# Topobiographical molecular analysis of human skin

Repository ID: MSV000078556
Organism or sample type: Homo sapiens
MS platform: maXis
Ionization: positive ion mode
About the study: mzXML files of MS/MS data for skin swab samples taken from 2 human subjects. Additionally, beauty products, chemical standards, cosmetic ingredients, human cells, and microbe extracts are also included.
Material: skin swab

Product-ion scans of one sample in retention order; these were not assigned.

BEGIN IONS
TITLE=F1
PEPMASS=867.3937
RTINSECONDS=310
453.167 100
454.170 22
455.169 13
456.169 3
END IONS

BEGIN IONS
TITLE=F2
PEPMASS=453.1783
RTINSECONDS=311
235.863 100
126.000 96
257.245 96
326.081 96
388.213 91
331.167 87
335.075 87
133.057 83
END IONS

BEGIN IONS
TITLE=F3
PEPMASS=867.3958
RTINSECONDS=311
453.167 100
454.172 11
455.163 11
260.951 6
452.500 6
170.990 5
643.744 5
381.753 5
489.805 5
275.901 5
456.156 4
437.201 4
453.231 4
457.174 4
END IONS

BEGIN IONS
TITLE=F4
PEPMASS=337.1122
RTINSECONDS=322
285.924 100
121.103 96
192.995 86
242.179 86
283.144 82
319.929 82
223.107 75
249.040 75
270.126 71
209.149 68
244.080 68
270.861 68
253.111 50
END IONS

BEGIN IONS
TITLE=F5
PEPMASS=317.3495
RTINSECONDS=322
149.060 100
150.065 64
179.004 55
212.080 55
293.902 50
268.912 48
298.314 43
END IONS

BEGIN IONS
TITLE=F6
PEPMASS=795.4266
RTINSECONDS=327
409.198 100
410.201 55
411.195 14
729.044 8
777.087 8
449.199 7
453.067 7
294.287 7
490.967 7
581.989 7
165.910 7
408.142 4
END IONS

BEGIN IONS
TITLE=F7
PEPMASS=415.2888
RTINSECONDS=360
226.106 100
168.099 91
196.093 69
298.872 44
107.966 40
140.094 40
353.802 40
185.104 38
311.914 36
330.881 36
138.093 35
354.379 35
371.850 35
397.167 35
413.380 35
END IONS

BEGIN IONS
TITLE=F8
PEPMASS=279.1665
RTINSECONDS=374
149.024 100
121.028 13
151.028 10
187.941 10
213.925 8
217.931 8
245.928 8
150.026 7
195.912 7
168.917 7
167.036 5
231.927 5
END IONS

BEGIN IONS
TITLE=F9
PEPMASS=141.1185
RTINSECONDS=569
112.087 100
98.069 12
118.965 10
115.967 9
116.969 9
99.068 7
END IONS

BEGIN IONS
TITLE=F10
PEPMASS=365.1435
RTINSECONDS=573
107.964 100
223.085 71
243.102 71
214.979 57
323.162 54
END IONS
